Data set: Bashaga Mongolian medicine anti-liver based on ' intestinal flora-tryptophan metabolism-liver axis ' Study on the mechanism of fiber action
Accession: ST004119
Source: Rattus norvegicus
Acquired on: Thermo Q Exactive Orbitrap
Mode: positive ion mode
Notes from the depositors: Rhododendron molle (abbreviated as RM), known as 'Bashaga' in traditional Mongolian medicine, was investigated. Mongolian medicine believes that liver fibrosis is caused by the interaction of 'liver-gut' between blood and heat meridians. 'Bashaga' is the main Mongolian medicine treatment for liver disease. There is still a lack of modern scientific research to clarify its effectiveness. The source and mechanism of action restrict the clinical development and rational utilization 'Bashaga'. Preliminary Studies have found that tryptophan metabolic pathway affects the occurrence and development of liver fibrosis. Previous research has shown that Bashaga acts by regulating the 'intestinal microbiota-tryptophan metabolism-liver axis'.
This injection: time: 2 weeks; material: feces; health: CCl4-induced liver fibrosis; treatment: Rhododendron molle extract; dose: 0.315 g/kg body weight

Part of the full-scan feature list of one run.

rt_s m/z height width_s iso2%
717 627.4585 1.8e6 15 -
717 645.4114 9.0e5 15 -
717 371.2400 6.6e5 30 -
717 462.4628 6.5e5 21 -
717 675.4800 6.3e5 19 -
717 445.2770 4.7e5 32 -
717 457.3302 4.5e5 17 -
717 527.3705 3.5e5 17 -
717 382.2045 3.3e5 13 -
717 721.5756 2.9e5 13 -
717 603.4976 2.9e5 45 -
717 570.5448 2.9e5 13 -
717 520.2513 2.2e5 9 -
717 557.4569 2.2e5 17 -
717 588.4694 2.1e5 11 -
720 535.2700 2.1e6 6 -
720 701.4794 1.9e6 9 -
720 431.3518 1.4e6 17 -
720 383.3305 7.4e5 21 -
720 380.2090 7.4e5 17 -
720 439.3186 3.8e5 6 -
720 537.2772 2.2e5 13 -
722 293.2472 1.6e6 11 -
722 455.3497 5.6e5 17 -
722 451.3182 3.3e5 15 -
722 409.3095 3.2e5 15 -
722 243.0837 2.3e5 45 -
724 608.4722 2.0e6 9 -
724 569.4017 1.9e6 6 -
724 564.4466 1.8e6 9 -
724 381.3512 4.0e5 17 -
724 431.3131 3.9e5 9 -
726 525.3758 2.3e6 9 -
726 279.2317 1.7e6 41 -
726 284.2945 1.6e6 9 -
726 441.3726 1.5e6 11 -
726 476.3943 1.5e6 9 -
726 432.3682 1.0e6 6 -
726 309.2784 8.5e5 11 -
726 619.4537 2.2e5 13 -
726 777.5737 2.0e5 9 -
728 369.3514 7.6e5 15 -
728 425.3412 6.8e5 9 -
728 499.3393 6.4e5 11 -
728 577.4821 6.1e5 13 -
728 112.5199 4.3e5 11 -
728 441.3338 3.6e5 30 -
728 261.2213 3.5e5 13 -
728 394.3009 2.9e5 15 -
728 293.2837 2.7e5 17 -
728 297.2419 2.6e5 17 -
730 350.3413 5.1e5 9 -
733 484.3472 1.0e6 9 -
733 130.1540 8.7e5 32 -
733 444.3555 7.9e5 13 -
733 399.3254 6.0e5 15 -
733 658.3998 3.5e5 56 -
733 603.4594 3.1e5 6 -
733 811.5880 2.7e5 15 -
733 622.5045 2.0e5 24 -
733 855.6210 2.0e5 13 -
735 346.3103 2.4e6 6 -
735 217.1951 1.9e6 9 -
735 189.1638 8.0e5 11 -
735 501.3551 6.9e5 19 -
735 556.5298 6.7e5 19 -
735 328.2667 6.7e5 11 -
735 245.2256 5.8e5 6 -
735 587.4663 5.6e5 45 -
735 595.4328 5.3e5 11 -
735 593.4769 5.2e5 32 -
735 177.1637 5.2e5 19 -
735 257.2261 4.6e5 13 -
735 383.3669 4.5e5 26 -
735 443.2955 4.4e5 11 -
735 315.2682 4.1e5 6 -
735 163.1481 3.7e5 9 -
735 679.5092 2.9e5 34 -
735 215.1791 2.8e5 6 -
735 623.4280 2.6e5 30 -
735 133.1012 2.1e5 13 -
735 661.4978 2.0e5 11 -
737 454.3413 1.8e6 13 -
737 415.3568 1.6e6 17 -
737 545.3235 7.5e5 9 -
737 578.5109 6.2e5 11 -
737 471.3443 4.8e5 24 -
737 619.4863 4.7e5 19 -
737 112.5200 4.3e5 11 -
737 659.4846 3.7e5 21 -
737 689.4000 2.6e5 41 -
739 432.3591 1.1e6 19 -
739 413.3413 8.6e5 21 -
739 379.2842 5.9e5 9 -
741 649.5007 8.2e5 13 -
741 402.3448 7.3e5 19 -
741 469.3654 3.7e5 11 -
743 427.3569 2.2e6 9 -
743 256.2633 1.5e6 19 -
743 625.4794 9.1e5 21 -
743 484.2750 3.5e5 174 -
743 313.2886 2.5e5 9 -
743 270.3303 2.0e5 21 -
743 243.9413 1.9e5 34 -
745 399.3254 1.6e6 9 -
745 130.1544 9.9e5 34 -
745 328.2664 5.5e5 11 -
745 435.3229 3.3e5 13 -
745 229.1948 3.1e5 15 -
745 383.3418 2.9e5 15 -
745 200.2558 2.4e5 37 -
745 135.1168 2.3e5 13 -
748 312.3258 2.5e6 6 -
748 425.3411 2.4e6 9 -
748 200.2279 1.8e6 90 -
748 411.3254 1.3e6 9 -
748 383.3302 7.7e5 11 -
748 319.2631 3.2e5 6 -
748 556.4065 3.2e5 9 -
748 345.9092 2.0e5 21 -
750 423.3230 2.0e6 11 -
750 401.3413 1.9e6 17 -
750 549.3184 5.0e5 6 -
752 113.9640 3.8e5 9 -
752 382.3678 2.2e5 17 -
752 527.5224 1.9e5 11 -
754 298.3102 2.3e6 9 -
754 360.3258 8.8e5 9 -
754 181.9494 2.1e5 28 -
756 111.5193 6.9e5 21 -
756 165.9908 3.6e5 26 -
756 640.4573 3.5e5 11 -
756 228.0074 2.9e5 19 -
756 182.0222 2.7e5 19 -
758 343.2214 1.1e6 9 -
758 526.5192 5.2e5 15 -
758 554.4565 4.3e5 9 -
758 603.3658 3.7e5 17 -
758 133.5301 3.4e5 32 -
758 395.3305 3.1e5 6 -
758 380.3002 1.9e5 6 -
760 628.1942 1.2e6 6 -
760 481.3653 8.3e5 9 -
760 600.8931 4.7e5 9 -
763 557.4768 1.1e6 6 -
763 112.5199 8.1e5 9 -
763 600.4143 4.1e5 11 -
763 449.3384 4.1e5 13 -
763 367.3358 3.9e5 13 -
763 387.3619 3.8e5 15 -
763 476.2546 2.3e5 17 -
763 563.3399 2.1e5 28 -
763 188.9787 2.0e5 30 -
763 428.3883 2.0e5 13 -
765 397.3463 1.4e6 9 -
765 175.1483 4.1e5 13 -
765 177.1638 3.4e5 13 -
767 295.2630 1.5e6 9 -
767 352.2842 1.4e6 9 -
767 414.3811 3.3e5 15 -
767 135.1168 2.8e5 15 -
769 385.3462 2.0e6 11 -
769 425.3389 1.6e6 11 -
769 613.4793 1.1e6 13 -
769 263.2368 7.7e5 9 -
769 870.6141 4.5e5 9 -
769 735.4646 1.9e5 11 -
771 403.3568 1.4e6 9 -
771 556.5296 9.1e5 13 -
771 826.5891 4.5e5 9 -
771 578.5108 4.4e5 13 -
771 369.3263 2.5e5 11 -
773 658.3987 3.1e5 9 -
